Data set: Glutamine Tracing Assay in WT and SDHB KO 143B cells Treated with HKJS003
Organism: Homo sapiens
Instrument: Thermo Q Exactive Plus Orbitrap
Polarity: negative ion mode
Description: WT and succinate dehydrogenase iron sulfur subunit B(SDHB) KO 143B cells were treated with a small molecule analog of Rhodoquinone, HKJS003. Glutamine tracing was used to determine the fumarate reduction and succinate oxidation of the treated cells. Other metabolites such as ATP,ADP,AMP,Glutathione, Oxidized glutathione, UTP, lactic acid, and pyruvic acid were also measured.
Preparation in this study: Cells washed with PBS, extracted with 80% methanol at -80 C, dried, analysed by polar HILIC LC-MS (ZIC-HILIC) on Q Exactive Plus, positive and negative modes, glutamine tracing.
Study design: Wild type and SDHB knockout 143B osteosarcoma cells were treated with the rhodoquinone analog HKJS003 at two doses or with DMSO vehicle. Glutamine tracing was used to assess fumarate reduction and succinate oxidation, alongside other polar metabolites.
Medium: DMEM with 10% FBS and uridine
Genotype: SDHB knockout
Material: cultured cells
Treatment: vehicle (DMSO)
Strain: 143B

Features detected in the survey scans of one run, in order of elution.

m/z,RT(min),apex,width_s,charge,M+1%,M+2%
260.125,9.73,1.4e5,10,-,-,-
149.054,9.73,1.3e5,36,-,-,-
165.018,9.73,1.2e5,14,-,-,-
217.073,9.73,7.6e4,6,-,-,-
234.985,9.73,7.1e4,11,-,-,-
200.986,9.73,7.0e4,7,-,-,-
330.879,9.73,6.6e4,22,-,-,-
429.021,9.73,6.3e4,13,-,-,-
158.081,9.73,6.3e4,9,-,-,-
324.981,9.73,5.9e4,9,-,-,-
87.039,9.73,5.9e4,14,-,-,-
188.093,9.73,5.7e4,6,-,-,-
432.857,9.73,5.4e4,22,-,-,-
147.042,9.76,1.5e5,9,-,-,-
412.870,9.76,1.2e5,22,-,-,-
170.046,9.76,1.0e5,6,-,-,-
185.046,9.76,9.2e4,6,-,-,-
166.050,9.76,8.1e4,9,-,-,-
165.066,9.76,7.7e4,6,-,-,-
125.023,9.76,7.4e4,10,-,-,-
364.945,9.76,7.1e4,12,-,-,-
277.034,9.76,6.4e4,9,-,-,-
97.028,9.76,5.9e4,7,-,-,-
140.034,9.76,5.9e4,6,-,-,-
236.953,9.76,5.8e4,4,-,-,-
268.916,9.78,4.3e5,12,-,-,-
481.167,9.78,2.1e5,11,-,-,-
395.130,9.78,1.8e5,17,-,-,-
509.198,9.78,1.2e5,11,1,23,-
467.151,9.78,9.7e4,10,-,-,-
410.149,9.78,9.6e4,33,-,-,-
152.995,9.78,8.3e4,7,-,-,-
99.044,9.78,7.6e4,10,-,-,-
495.183,9.79,2.0e5,10,1,35,-
314.112,9.79,1.0e5,10,-,-,-
225.061,9.81,1.7e5,12,-,-,-
313.116,9.81,1.4e5,9,-,-,-
199.133,9.81,9.1e4,6,-,-,-
72.008,9.81,8.1e4,6,-,-,-
130.050,9.81,7.8e4,9,-,-,-
335.879,9.81,5.8e4,20,-,-,-
423.162,9.83,4.3e5,29,1,25,-
236.902,9.83,3.2e5,47,-,-,-
179.884,9.83,1.9e5,41,-,-,-
170.996,9.83,1.2e5,68,-,-,-
104.034,9.83,1.0e5,33,-,-,-
438.180,9.83,7.8e4,26,-,-,-
136.039,9.83,7.2e4,9,-,-,-
154.050,9.83,6.1e4,23,-,-,-
119.060,9.85,2.1e5,19,-,-,-
243.100,9.85,1.7e5,12,-,-,-
230.068,9.85,1.1e5,4,-,-,-
387.010,9.85,1.0e5,10,-,-,-
227.105,9.85,9.6e4,13,-,-,-
208.084,9.85,8.6e4,7,-,-,-
101.018,9.85,8.0e4,22,-,-,-
234.099,9.85,6.4e4,10,-,-,-
235.083,9.85,5.3e4,4,-,-,-
133.991,9.88,1.6e5,114,-,-,-
159.102,9.88,7.3e4,9,-,-,-
158.046,9.90,4.0e5,13,-,-,-
117.020,9.90,3.6e5,12,-,-,-
94.003,9.90,3.4e5,7,-,-,-
225.089,9.90,3.0e5,7,-,-,-
196.062,9.90,2.9e5,10,-,-,-
228.089,9.90,2.7e5,7,-,-,-
135.030,9.90,2.7e5,14,-,-,-
200.093,9.90,2.6e5,17,-,-,-
155.035,9.90,2.6e5,10,-,-,-
76.003,9.90,2.5e5,36,-,-,-
134.071,9.90,2.4e5,16,-,-,-
193.072,9.90,2.2e5,17,-,-,-
174.078,9.90,2.2e5,14,-,-,-
162.078,9.90,2.1e5,16,-,-,-
96.055,9.90,1.9e5,42,-,-,-
140.045,9.90,1.9e5,41,-,-,-
135.066,9.90,1.9e5,13,-,-,-
176.057,9.90,1.9e5,10,-,-,-
226.073,9.90,1.9e5,6,-,-,-
198.893,9.90,1.8e5,41,-,-,-
203.067,9.90,1.8e5,17,-,-,-
170.046,9.90,1.7e5,9,-,-,-
255.100,9.90,1.7e5,6,-,-,-
535.038,9.90,1.7e5,9,1,18,-
241.084,9.90,1.6e5,6,-,-,-
237.089,9.90,1.6e5,6,-,-,-
104.024,9.90,1.5e5,10,-,-,-
148.062,9.90,1.5e5,9,-,-,-
240.089,9.90,1.5e5,6,-,-,-
239.105,9.90,1.4e5,13,-,-,-
242.105,9.90,1.3e5,7,-,-,-
201.089,9.90,1.3e5,10,-,-,-
165.041,9.90,1.2e5,42,-,-,-
625.935,9.90,1.2e5,12,1,51,44
244.084,9.90,1.2e5,6,-,-,-
126.019,9.90,1.2e5,10,-,-,-
84.019,9.90,1.1e5,7,-,-,-
97.003,9.90,1.0e5,26,-,-,-
227.068,9.90,9.4e4,7,-,-,-
222.078,9.90,9.0e4,10,-,-,-
269.116,9.90,8.9e4,12,-,-,-
246.100,9.90,8.8e4,10,-,-,-
168.041,9.90,8.6e4,9,-,-,-
259.095,9.90,8.5e4,7,-,-,-
251.105,9.90,8.5e4,12,-,-,-
256.084,9.90,7.2e4,4,-,-,-
227.093,9.90,7.2e4,4,-,-,-
429.013,9.90,6.7e4,13,-,-,-
226.109,9.90,6.5e4,6,-,-,-
258.100,9.90,6.3e4,14,-,-,-
238.085,9.90,6.1e4,10,-,-,-
249.089,9.90,5.9e4,10,-,-,-
280.095,9.90,5.8e4,4,-,-,-
242.068,9.90,5.7e4,7,-,-,-
250.085,9.90,5.6e4,7,-,-,-
274.141,9.91,1.5e5,13,1,9,-
603.966,9.91,9.2e4,14,1,19,-
198.078,9.93,4.6e5,13,-,-,-
144.056,9.93,4.6e5,42,-,-,-
161.045,9.93,4.5e5,20,-,-,-
146.035,9.93,4.3e5,17,-,-,-
177.077,9.93,4.3e5,17,-,-,-
509.976,9.93,4.2e5,13,1,17,-
116.024,9.93,4.1e5,13,-,-,-
216.089,9.93,3.9e5,13,-,-,-
426.023,9.93,3.9e5,13,-,-,-
146.071,9.93,3.9e5,42,-,-,-
263.475,9.93,3.9e5,13,2,18,-
133.040,9.93,3.7e5,17,-,-,-
184.062,9.93,3.4e5,17,-,-,-
194.900,9.93,3.4e5,42,-,-,-
190.073,9.93,3.3e5,13,-,-,-
201.078,9.93,3.3e5,12,-,-,-
164.046,9.93,3.1e5,14,-,-,-
150.030,9.93,3.0e5,35,-,-,-
188.057,9.93,3.0e5,12,-,-,-
123.019,9.93,3.0e5,16,-,-,-
214.073,9.93,3.0e5,19,-,-,-
213.089,9.93,2.9e5,17,-,-,-
147.030,9.93,2.9e5,17,-,-,-
152.046,9.93,2.9e5,39,-,-,-
210.078,9.93,2.8e5,13,-,-,-
174.066,9.93,2.8e5,39,-,-,-
183.067,9.93,2.6e5,17,-,-,-
108.055,9.93,2.6e5,14,-,-,-
120.019,9.93,2.6e5,35,-,-,-
138.030,9.93,2.5e5,13,-,-,-
159.030,9.93,2.4e5,16,-,-,-
205.072,9.93,2.3e5,12,-,-,-
178.061,9.93,2.2e5,12,-,-,-
156.056,9.93,2.2e5,19,-,-,-
212.094,9.93,2.2e5,17,-,-,-
211.073,9.93,2.1e5,12,-,-,-
204.088,9.93,2.1e5,12,-,-,-
89.013,9.93,2.1e5,17,-,-,-
161.082,9.93,2.0e5,17,-,-,-
110.043,9.93,2.0e5,41,-,-,-
203.093,9.93,2.0e5,12,-,-,-
200.057,9.93,1.9e5,12,-,-,-
169.051,9.93,1.8e5,10,-,-,-
172.051,9.93,1.8e5,10,-,-,-
191.093,9.93,1.8e5,38,-,-,-
158.035,9.93,1.7e5,12,-,-,-
203.057,9.93,1.7e5,10,-,-,-
199.073,9.93,1.7e5,14,-,-,-
158.071,9.93,1.7e5,16,-,-,-
199.062,9.93,1.7e5,12,-,-,-
573.963,9.93,1.6e5,14,1,35,30
162.030,9.93,1.6e5,12,-,-,-
177.041,9.93,1.6e5,10,-,-,-
530.949,9.93,1.6e5,14,1,55,26
176.082,9.93,1.5e5,17,-,-,-
142.040,9.93,1.5e5,43,-,-,-
217.073,9.93,1.5e5,7,-,-,-
212.057,9.93,1.4e5,10,-,-,-
98.035,9.93,1.3e5,36,-,-,-
149.035,9.93,1.3e5,17,-,-,-
190.061,9.93,1.2e5,9,-,-,-
188.093,9.93,1.2e5,10,-,-,-
123.030,9.93,1.2e5,16,-,-,-
144.019,9.93,1.1e5,7,-,-,-
219.088,9.93,1.1e5,10,-,-,-
197.082,9.93,1.1e5,9,-,-,-
192.077,9.93,1.0e5,7,-,-,-
79.029,9.93,1.0e5,13,-,-,-
215.093,9.93,1.0e5,10,-,-,-
117.045,9.93,1.0e5,12,-,-,-
187.073,9.93,9.7e4,6,-,-,-
264.473,9.93,7.8e4,13,-,-,-
264.971,9.93,7.3e4,13,-,-,-
84.027,9.93,7.2e4,7,-,-,-
428.016,9.93,6.3e4,14,-,-,-
102.018,9.93,5.4e4,7,-,-,-
545.969,9.93,1.4e5,14,1,33,27
281.979,9.93,5.6e4,12,-,-,-
176.046,9.95,1.9e5,17,-,-,-
224.094,9.95,1.5e5,7,-,-,-
136.990,9.95,1.5e5,64,-,-,-
232.084,9.95,1.5e5,9,-,-,-
229.084,9.95,1.4e5,7,-,-,-
218.104,9.95,1.2e5,99,-,-,-
226.996,9.95,1.1e5,10,-,-,-
189.041,9.95,1.1e5,7,-,-,-
223.073,9.95,1.1e5,7,-,-,-
253.084,9.95,1.1e5,12,-,-,-
257.116,9.95,8.9e4,10,-,-,-
282.111,9.95,8.0e4,9,-,-,-
231.088,9.95,7.3e4,6,-,-,-
271.095,9.95,7.3e4,12,-,-,-
264.100,9.95,7.0e4,10,-,-,-
285.111,9.95,6.7e4,4,-,-,-
281.116,9.95,6.6e4,6,-,-,-
270.111,9.95,6.2e4,6,-,-,-
256.120,9.95,6.1e4,6,-,-,-
241.120,9.95,6.0e4,4,-,-,-
392.903,9.95,6.0e4,12,-,-,-
99.007,9.95,5.6e4,6,-,-,-
235.074,9.95,5.6e4,4,-,-,-
245.079,9.95,5.6e4,6,-,-,-
238.073,9.95,5.6e4,6,-,-,-
257.079,9.95,5.4e4,7,-,-,-
279.100,9.95,5.4e4,4,-,-,-
239.068,9.95,5.4e4,6,-,-,-
568.056,9.96,1.9e5,12,-,-,-
625.947,9.96,7.6e4,13,-,-,-
282.020,9.97,4.6e5,12,2,22,-
152.985,9.97,1.3e5,25,-,-,-
323.029,9.97,7.4e4,16,-,-,-
569.055,10.00,2.7e5,13,-,-,-
664.974,10.00,2.3e5,10,1,30,11
184.998,10.00,1.6e5,12,-,-,-
570.052,10.00,1.6e5,13,1,20,-
563.033,10.00,1.1e5,13,1,20,-
129.031,10.02,9.4e4,16,-,-,-
502.921,10.02,8.7e4,12,1,17,-
272.000,10.03,1.7e5,13,-,-,-
685.007,10.05,1.7e5,13,1,18,-
587.031,10.05,1.2e5,16,1,17,-
145.086,10.05,7.6e4,16,-,-,-
130.050,10.05,7.0e4,16,-,-,-
189.051,10.07,4.8e5,14,-,-,-
191.057,10.07,2.5e5,23,-,-,-
160.062,10.07,2.1e5,41,-,-,-
137.046,10.07,1.4e5,20,-,-,-
190.048,10.07,1.2e5,12,-,-,-
354.839,10.07,1.1e5,25,-,-,-
194.061,10.07,9.5e4,10,-,-,-
108.032,10.07,9.5e4,7,-,-,-
252.100,10.07,9.4e4,4,-,-,-
96.972,10.07,8.6e4,9,-,-,-
199.133,10.07,7.8e4,13,-,-,-
141.066,10.07,7.4e4,17,-,-,-
164.057,10.07,7.1e4,6,-,-,-
111.044,10.07,7.1e4,9,-,-,-
99.044,10.07,6.9e4,10,-,-,-
122.071,10.07,6.5e4,17,-,-,-
176.926,10.07,6.3e4,6,-,-,-
227.093,10.07,6.2e4,4,-,-,-
106.043,10.07,6.2e4,20,-,-,-
238.085,10.07,6.0e4,4,-,-,-
244.120,10.07,5.9e4,3,-,-,-
96.044,10.07,5.7e4,9,-,-,-
254.105,10.07,5.5e4,4,-,-,-
289.115,10.07,5.5e4,9,-,-,-
293.129,10.07,5.5e4,10,-,-,-
180.989,10.07,5.4e4,9,-,-,-
308.978,10.08,5.4e4,12,-,-,-
296.820,10.10,2.3e5,36,1,23,-
115.014,10.10,1.4e5,35,-,-,-
91.039,10.10,9.1e4,33,-,-,-
198.898,10.10,8.9e4,16,-,-,-
137.071,10.10,6.6e4,9,-,-,-
112.003,10.10,6.0e4,7,-,-,-
193.065,10.12,1.1e5,12,-,-,-
99.007,10.12,7.3e4,29,-,-,-
139.014,10.12,7.0e4,9,-,-,-
144.110,10.12,6.5e4,25,-,-,-
426.012,10.12,6.3e4,10,-,-,-
187.081,10.12,6.2e4,12,-,-,-
164.115,10.12,6.0e4,19,-,-,-
229.073,10.12,6.3e4,4,-,-,-
362.051,10.12,5.5e4,12,-,-,-
319.044,10.14,1.9e5,12,-,-,-
230.104,10.14,1.4e5,19,-,-,-
115.029,10.14,1.1e5,23,-,-,-
118.003,10.14,1.1e5,20,-,-,-
189.041,10.14,1.0e5,22,-,-,-
144.019,10.14,1.0e5,12,-,-,-
215.093,10.14,9.2e4,17,-,-,-
197.082,10.14,8.6e4,13,-,-,-
174.041,10.14,8.2e4,15,-,-,-
192.077,10.14,7.8e4,13,-,-,-
187.073,10.14,7.6e4,19,-,-,-
167.057,10.14,7.6e4,7,-,-,-
95.060,10.14,7.4e4,12,-,-,-
109.003,10.14,6.8e4,7,-,-,-
234.099,10.14,6.7e4,9,-,-,-
101.018,10.14,5.6e4,6,-,-,-
231.100,10.14,5.6e4,7,-,-,-
242.068,10.14,5.4e4,4,-,-,-
241.012,10.17,1.8e5,12,-,-,-
314.880,10.17,9.9e4,37,-,-,-
497.162,10.17,6.5e4,26,1,24,-
160.070,10.19,8.1e4,15,-,-,-
129.018,10.19,5.4e4,9,-,-,-
117.020,10.22,2.2e5,17,-,-,-
169.051,10.22,1.5e5,25,-,-,-
416.966,10.22,1.3e5,12,-,-,-
185.046,10.22,1.2e5,23,-,-,-
132.039,10.22,1.2e5,23,-,-,-
172.051,10.22,1.1e5,23,-,-,-
182.046,10.22,1.1e5,23,-,-,-
148.062,10.22,1.0e5,19,-,-,-
217.073,10.22,9.8e4,23,-,-,-
153.030,10.22,9.4e4,38,-,-,-
227.068,10.22,7.8e4,19,-,-,-
201.089,10.22,7.7e4,15,-,-,-
108.032,10.22,6.6e4,13,-,-,-
520.056,10.22,6.3e4,10,1,29,-
165.066,10.22,6.1e4,12,-,-,-
349.054,10.22,1.4e5,15,1,13,-
585.214,10.22,6.6e4,12,1,25,-
430.098,10.24,1.8e5,13,-,-,-
199.001,10.24,1.2e5,12,-,-,-
445.016,10.24,1.1e5,10,-,-,-
123.030,10.24,8.3e4,7,-,-,-
571.199,10.24,6.8e4,12,1,28,-
213.149,10.24,6.2e4,25,-,-,-
290.090,10.24,6.2e4,12,-,-,-
196.903,10.24,5.6e4,9,-,-,-
519.053,10.24,4.5e5,8,-,-,-
431.094,10.24,1.4e5,13,1,22,-
261.027,10.24,1.1e5,10,-,-,-
454.977,10.24,6.5e4,13,-,-,-
489.077,10.24,5.7e4,13,-,-,-
401.061,10.26,3.1e5,11,1,10,-
425.081,10.26,3.1e5,12,1,18,-
378.981,10.26,2.2e5,12,-,-,-
308.101,10.26,1.8e5,11,-,-,-
563.114,10.26,1.7e5,8,1,19,6
615.260,10.26,1.5e5,14,1,37,-
476.959,10.26,1.3e5,13,-,-,-
126.019,10.26,7.3e4,22,-,-,-
111.008,10.26,7.1e4,15,-,-,-
153.091,10.26,7.0e4,12,-,-,-
97.028,10.26,6.5e4,54,-,-,-
129.031,10.26,6.1e4,6,-,-,-
109.003,10.26,5.3e4,6,-,-,-
285.073,10.27,3.5e5,12,1,14,-
643.291,10.27,8.3e4,12,1,34,-
601.244,10.27,5.6e4,17,1,29,-
337.000,10.27,5.4e4,13,-,-,-
629.276,10.29,1.3e5,10,1,42,-
309.097,10.29,1.0e5,12,-,-,-
84.019,10.29,9.0e4,19,-,-,-
112.003,10.29,6.5e4,7,-,-,-
282.963,10.29,6.5e4,12,-,-,-
172.957,10.29,5.9e4,6,-,-,-
103.998,10.29,5.8e4,7,-,-,-
96.044,10.29,5.4e4,6,-,-,-
403.009,10.31,2.4e5,12,1,18,-
227.105,10.31,7.7e4,22,-,-,-
155.070,10.31,7.3e4,39,-,-,-
206.163,10.31,7.2e4,12,-,-,-
287.116,10.32,1.3e5,9,-,-,-
284.911,10.34,4.0e5,20,-,-,-
225.999,10.34,6.9e4,9,-,-,-
511.177,10.34,6.5e4,25,-,-,-
199.097,10.34,5.6e4,13,-,-,-
281.102,10.34,8.7e4,10,-,-,-
286.119,10.36,1.8e5,10,-,-,-
275.872,10.36,1.1e5,42,-,-,-
158.054,10.36,1.1e5,7,-,-,-
96.965,10.36,5.5e4,9,-,-,-
87.039,10.36,5.5e4,12,-,-,-
275.089,10.36,5.5e4,12,-,-,-
231.100,10.36,5.4e4,4,-,-,-
285.110,10.36,5.3e4,15,-,-,-
182.057,10.39,6.0e4,19,-,-,-
271.057,10.41,1.4e5,10,1,9,-
238.910,10.41,7.7e4,23,-,-,-
234.914,10.41,7.5e4,30,-,-,-
356.862,10.41,6.7e4,41,-,-,-
440.133,10.41,5.7e4,12,-,-,-
226.942,10.41,5.3e4,13,-,-,-
220.899,10.41,5.3e4,28,-,-,-
289.068,10.43,3.8e5,10,1,11,-
252.924,10.43,9.2e4,26,-,-,-
113.060,10.43,6.9e4,54,-,-,-
388.993,10.43,6.9e4,10,-,-,-
352.850,10.44,1.0e5,38,-,-,-
371.538,10.44,6.0e4,12,-,-,-
174.946,10.46,4.2e5,78,-,-,-
336.888,10.46,1.1e5,28,-,-,-
151.039,10.46,6.7e4,71,-,-,-
276.895,10.46,5.3e4,26,-,-,-
158.943,10.48,8.0e4,22,-,-,-
133.065,10.48,6.0e4,9,-,-,-
186.157,10.48,5.3e4,12,-,-,-
168.980,10.51,3.0e5,13,-,-,-
